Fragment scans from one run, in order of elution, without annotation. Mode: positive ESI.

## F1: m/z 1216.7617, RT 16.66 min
strong (>30%): 89.0622 105.0726 133.0891
medium (5-30%): 87.0466 225.1324 251.1486 329.1972 343.1389 357.1548 1089.6345 1090.6381 1133.6619 1134.6653 1177.6888

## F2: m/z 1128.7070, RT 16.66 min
strong (>30%): 89.0622 105.0726 133.0890
medium (5-30%): 87.0465 106.0759 131.0886 177.1162 225.1324 251.1485 329.1971 343.1387 611.4656 1045.6069 1089.6343

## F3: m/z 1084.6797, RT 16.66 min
strong (>30%): 89.0622 105.0725 133.0890
medium (5-30%): 87.0465 106.0759 131.0885 177.1161 225.1323 251.1484 329.1969 343.1386 357.1545 1001.5793 1045.6067

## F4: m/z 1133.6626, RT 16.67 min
strong (>30%): 89.0622 105.0726 133.0890
medium (5-30%): 87.0465 106.0759 131.0886 177.1162 225.1324 251.1486 329.1971 343.1388 357.1547 1045.6077 1089.6343

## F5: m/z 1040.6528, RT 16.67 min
strong (>30%): 89.0623 105.0726 133.0891
medium (5-30%): 87.0466 106.0760 131.0887 177.1163 225.1325 251.1486 329.1972 343.1389 357.1548 611.4661 625.4818

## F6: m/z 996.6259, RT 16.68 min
strong (>30%): 89.0622 105.0726 133.0891
medium (5-30%): 87.0466 106.0759 131.0886 177.1162 225.1324 251.1486 329.1971 343.1388 357.1548 677.3036 957.5526

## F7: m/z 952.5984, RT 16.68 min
strong (>30%): 89.0623 105.0727 133.0891
medium (5-30%): 87.0466 106.0760 131.0887 177.1163 225.1325 251.1487 329.1973 343.1390 357.1550 637.3194 659.3018

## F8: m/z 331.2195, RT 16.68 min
strong (>30%): 89.0622 105.0726 151.0275 153.0432 167.0228 169.0385 185.0338 235.1232 317.2029
medium (5-30%): 57.0719 93.0392 133.0890 299.1918 318.2051

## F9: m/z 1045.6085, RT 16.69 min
strong (>30%): 89.0623 105.0727 133.0892
medium (5-30%): 87.0466 177.1164 225.1327 251.1488 329.1974 343.1391 357.1551 581.2561 625.4821 637.3197 659.3019

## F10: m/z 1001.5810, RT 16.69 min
strong (>30%): 89.0623 105.0727 133.0892
medium (5-30%): 87.0466 177.1164 225.1326 251.1488 329.1974 343.1391 357.1551 581.2557 625.4821 637.3196 659.3019

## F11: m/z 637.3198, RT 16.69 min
strong (>30%): 57.0720 89.0623 105.0727 133.0891 337.0312 357.1549 525.1920 581.2559 637.3195
medium (5-30%): 177.1163 343.1390 393.0950 582.2592 625.4816

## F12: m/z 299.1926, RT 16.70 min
strong (>30%): 151.0275 153.0432 167.0228 169.0385 185.0338 235.1231 299.1916
medium (5-30%): 57.0719 91.0568 135.0322 217.1122 233.1074 236.1244 251.1183

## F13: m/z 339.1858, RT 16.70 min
strong (>30%): 151.0274 153.0431 167.0226 169.0383 185.0336 235.1229 299.1915 317.2026
medium (5-30%): 93.0391 217.1120 233.1072 236.1241 251.1181 318.2046

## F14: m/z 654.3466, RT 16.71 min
strong (>30%): 57.0720 89.0623 105.0727 133.0891 357.1549 581.2556 625.4816
medium (5-30%): 87.0466 177.1163 337.0311 343.1390 525.1918 611.4656 637.3195

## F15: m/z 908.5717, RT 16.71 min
strong (>30%): 89.0623 105.0727 133.0892 343.1392 357.1551
medium (5-30%): 87.0466 177.1164 251.1488 329.1975 625.4821 637.3194 659.3022 677.3042 691.3204

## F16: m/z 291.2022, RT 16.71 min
strong (>30%): 151.0275 167.0228 169.0385 185.0338 235.1231
medium (5-30%): 57.0719 93.0392 95.0881 153.0432 217.1122 233.1074 236.1245 249.1902 251.1184

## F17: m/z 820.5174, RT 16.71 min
strong (>30%): 89.0624 105.0728 133.0892 357.1551
medium (5-30%): 57.0720 87.0467 177.1164 225.1326 251.1488 329.1975 330.2173 343.1393 625.4818 691.3204

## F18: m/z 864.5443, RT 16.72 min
strong (>30%): 89.0624 105.0728 133.0892 357.1551 625.4821
medium (5-30%): 69.0471 87.0466 177.1164 225.1326 251.1488 343.1393 611.4666 626.4850 647.4647

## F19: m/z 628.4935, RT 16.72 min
strong (>30%): 57.0720 89.0623 105.0727 133.0892 357.1551 373.1948 625.4821
medium (5-30%): 69.0471 71.0879 87.0466 177.1164 343.1391 611.4661 626.4852

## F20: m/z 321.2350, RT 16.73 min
strong (>30%): 57.0720 71.0878 89.0623 91.0568 93.0393 95.0185 133.0891 153.0433 167.0229 169.0386 185.0339 235.1233 237.1389 317.2031

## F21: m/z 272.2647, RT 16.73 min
strong (>30%): 57.0720 69.0721 71.0878 81.0723 83.0880 85.1036 89.0622 91.0568 93.0392 95.0881 97.1038 109.1040 235.1232 237.1389

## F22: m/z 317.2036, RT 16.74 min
strong (>30%): 57.0719 73.0491 89.0622 91.0568 91.0599 93.0392 185.0338 223.0686 285.0158 299.0682
medium (5-30%): 71.0878 95.0185 169.0385 237.1388

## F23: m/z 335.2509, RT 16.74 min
strong (>30%): 73.0491 91.0569 91.0599 93.0392 223.0686 285.0158
medium (5-30%): 57.0719 89.0622 95.0185 169.0386 185.0338 237.1389 299.0682 332.3382

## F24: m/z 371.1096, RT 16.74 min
strong (>30%): 73.0491 91.0569 91.0599 93.0392 223.0687 285.0159 355.0774 371.1090
medium (5-30%): 58.0672 89.0623 95.0185 299.0682 356.0779 360.3700

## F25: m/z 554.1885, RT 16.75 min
strong (>30%): 73.0491 89.0623 91.0600 133.0891 167.0593 223.0687 225.0480 285.0161 299.0683 355.0777 357.1549 371.1094
medium (5-30%): 105.0727 185.0339

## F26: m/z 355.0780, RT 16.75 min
strong (>30%): 73.0491 91.0569 91.0598 223.0685 285.0157 355.0773
medium (5-30%): 58.0672 89.0622 93.0392 95.0184 133.0889 286.0156 299.0681 332.3381

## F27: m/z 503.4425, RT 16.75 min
strong (>30%): 73.0492 89.0623 91.0600 133.0891 167.0594 223.0688 285.0161 299.0684 355.0778 356.0783 357.1550 371.1095
medium (5-30%): 69.0471 225.0481

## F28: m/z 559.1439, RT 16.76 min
strong (>30%): 73.0492 89.0623 91.0600 133.0891 167.0594 185.0340 223.0688 225.0481 285.0161 299.0684 355.0778 357.1550 371.1094 559.1435

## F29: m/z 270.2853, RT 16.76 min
strong (>30%): 57.0720 71.0878 73.0491 91.0600 93.0393 95.0882 158.1576 223.0687 270.2851
medium (5-30%): 69.0722 81.0723 83.0880 85.1037 89.0623

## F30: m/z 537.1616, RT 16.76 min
strong (>30%): 57.0720 73.0492 89.0623 91.0600 133.0892 169.0387 185.0340 223.0688 285.0161 299.0685 355.0779 357.1549
medium (5-30%): 69.0471 167.0230

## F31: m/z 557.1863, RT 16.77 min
strong (>30%): 57.0720 89.0624 91.0600 133.0892 169.0388 185.0341 299.0685 355.0779 357.1551
medium (5-30%): 71.0879 73.0492 105.0727 223.0689 373.1947

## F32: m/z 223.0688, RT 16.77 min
strong (>30%): 57.0720 69.0721 71.0878 81.0723 83.0880 85.1036 89.0622 93.0392 95.0185 95.0882 97.1038 109.1040 158.1576
medium (5-30%): 123.1198

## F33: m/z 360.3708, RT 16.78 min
strong (>30%): 57.0720 58.0672 73.0491 89.0623 91.0568 91.0599 93.0392 95.0185 133.0891 185.0339 237.1389 332.3384 357.1548 360.3702

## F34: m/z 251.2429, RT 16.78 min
strong (>30%): 57.0720 69.0721 71.0878 81.0723 83.0880 85.1036 89.0622 93.0392 95.0185 95.0881 97.1038 109.1040 158.1576 237.1389

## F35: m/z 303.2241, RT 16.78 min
strong (>30%): 57.0720 71.0879 83.0880 85.1037 89.0623 91.0569 93.0393 95.0185 95.0882 109.0344 109.1040 133.0891 237.1390 270.2852

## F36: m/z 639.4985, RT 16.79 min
strong (>30%): 57.0721 89.0624 105.0728 133.0892 357.1553 373.1949 625.4824 626.4853
medium (5-30%): 69.0471 71.0879 87.0467 177.1165 185.0341 607.4692

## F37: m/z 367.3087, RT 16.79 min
strong (>30%): 57.0720 58.0672 89.0623 91.0569 93.0393 95.0185 109.0344 133.0891 229.0066 237.1390 332.3384 357.1548 360.3703
medium (5-30%): 185.0340

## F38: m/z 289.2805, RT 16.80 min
strong (>30%): 57.0720 69.0722 71.0879 81.0723 83.0880 89.0623 91.0568 93.0393 95.0186 95.0882 97.1038 109.1040 133.0891 237.1390

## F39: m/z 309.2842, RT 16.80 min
strong (>30%): 57.0720 71.0879 81.0723 83.0880 89.0623 91.0568 93.0393 95.0185 95.0882 109.0344 133.0891 169.0387 185.0340 237.1391

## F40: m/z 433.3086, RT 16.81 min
strong (>30%): 57.0720 89.0623 133.0892 229.0067 357.1550
medium (5-30%): 69.0471 71.0879 105.0727 169.0387 171.0180 177.1164 185.0341 214.9908 433.3081

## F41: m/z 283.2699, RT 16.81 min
strong (>30%): 57.0720 69.0722 71.0879 81.0724 83.0880 85.1037 89.0623 91.0569 93.0393 95.0186 95.0882 109.1040 133.0891 237.1390

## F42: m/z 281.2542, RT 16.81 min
strong (>30%): 57.0720 69.0721 71.0878 81.0723 83.0880 89.0623 91.0568 93.0392 95.0185 95.0882 97.1038 109.1040 133.0890 237.1389

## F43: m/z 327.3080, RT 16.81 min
strong (>30%): 57.0720 71.0878 89.0623 91.0569 93.0393 95.0185 95.0882 109.0344 133.0891 169.0386 185.0340 229.0066 237.1390 321.2339

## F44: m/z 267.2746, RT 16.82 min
strong (>30%): 57.0720 69.0722 71.0879 81.0723 83.0880 85.1037 89.0623 93.0393 95.0185 95.0882 97.1039 109.1040 237.1391 256.2692

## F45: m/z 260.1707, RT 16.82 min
strong (>30%): 57.0720 69.0722 71.0878 81.0723 83.0880 89.0623 91.0568 93.0392 95.0185 95.0882 97.1038 109.1040 237.1390 256.2692

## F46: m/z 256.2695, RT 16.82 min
strong (>30%): 57.0720 69.0721 71.0878 81.0723 83.0880 85.1036 89.0622 93.0392 95.0185 95.0881 97.1038 109.1040 237.1389 256.2691

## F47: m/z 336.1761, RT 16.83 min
strong (>30%): 57.0720 71.0879 89.0623 91.0569 93.0393 95.0185 109.0344 133.0891 169.0386 185.0339 229.0066 237.1390 321.2344 332.3383

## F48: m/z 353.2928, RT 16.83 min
strong (>30%): 57.0720 58.0673 89.0623 91.0569 93.0393 95.0186 133.0891 167.0230 169.0386 185.0340 229.0067 237.1391 321.2346 332.3385

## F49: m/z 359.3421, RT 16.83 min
strong (>30%): 57.0720 58.0672 89.0623 91.0569 93.0393 95.0185 229.0066 237.1390 332.3384 357.1548
medium (5-30%): 109.0344 133.0891 185.0340 321.2344

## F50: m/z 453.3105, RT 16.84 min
strong (>30%): 57.0720 89.0623 133.0892 185.0341 229.0068 357.1551
medium (5-30%): 69.0471 71.0879 105.0727 167.0230 169.0387 171.0180 214.9908 285.1185

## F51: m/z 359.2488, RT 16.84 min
strong (>30%): 57.0720 58.0672 91.0569 93.0393 332.3385 357.1548
medium (5-30%): 89.0623 95.0186 109.0344 133.0891 185.0340 229.0066 237.1390 321.2344

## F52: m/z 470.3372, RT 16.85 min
strong (>30%): 57.0720 69.0471 89.0624 133.0892 185.0341 229.0068 357.1551
medium (5-30%): 71.0879 105.0728 167.0230 169.0388 171.0181 214.9908 285.1187

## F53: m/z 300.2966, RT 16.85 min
strong (>30%): 57.0720 62.0622 69.0722 71.0878 81.0723 83.0880 91.0568 93.0393 95.0185 95.0882 97.1038 109.1040 185.0339 237.1389

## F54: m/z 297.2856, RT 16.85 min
strong (>30%): 57.0719 62.0622 69.0721 71.0878 81.0723 83.0880 91.0568 93.0392 95.0185 95.0881 97.1038 109.0343 109.1040 237.1388

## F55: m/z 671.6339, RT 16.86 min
strong (>30%): 57.0720 89.0624 105.0728 133.0892 357.1552 373.1949 625.4823 626.4850
medium (5-30%): 69.0471 71.0879 91.0569 169.0388 185.0341 358.1586

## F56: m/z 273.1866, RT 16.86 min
strong (>30%): 57.0720 62.0622 69.0722 71.0879 81.0723 83.0880 85.1037 93.0393 95.0186 95.0882 97.1039 109.0344 109.1040 237.1391

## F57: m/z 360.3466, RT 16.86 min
strong (>30%): 57.0720 91.0569 93.0393 95.0186 109.0344 185.0340 229.0067 237.1391 321.2346 332.3385 345.3259 357.1549
medium (5-30%): 58.0673 89.0623

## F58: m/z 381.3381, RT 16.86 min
strong (>30%): 58.0673 91.0569 93.0393 95.0186 109.0344 332.3385 357.1549 360.3704
medium (5-30%): 57.0720 89.0623 185.0340 229.0067 237.1391 359.2480

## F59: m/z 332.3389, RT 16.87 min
strong (>30%): 57.0720 58.0673 91.0569 93.0393 95.0186 109.0344 169.0387 185.0340 237.1391 321.2344 332.3385
medium (5-30%): 71.0879 89.0623 95.0882

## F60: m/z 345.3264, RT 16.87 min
strong (>30%): 57.0720 58.0673 89.0623 91.0570 93.0393 95.0186 109.0345 169.0387 185.0340 237.1391 332.3385
medium (5-30%): 77.0078 167.0230 321.2347

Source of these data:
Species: Buttiauxella noackiae
Mass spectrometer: Q Exactive
Preparation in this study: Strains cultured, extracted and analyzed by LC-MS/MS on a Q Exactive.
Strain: NSW 11
Title: Tiny Earth JGI strains Batch 1
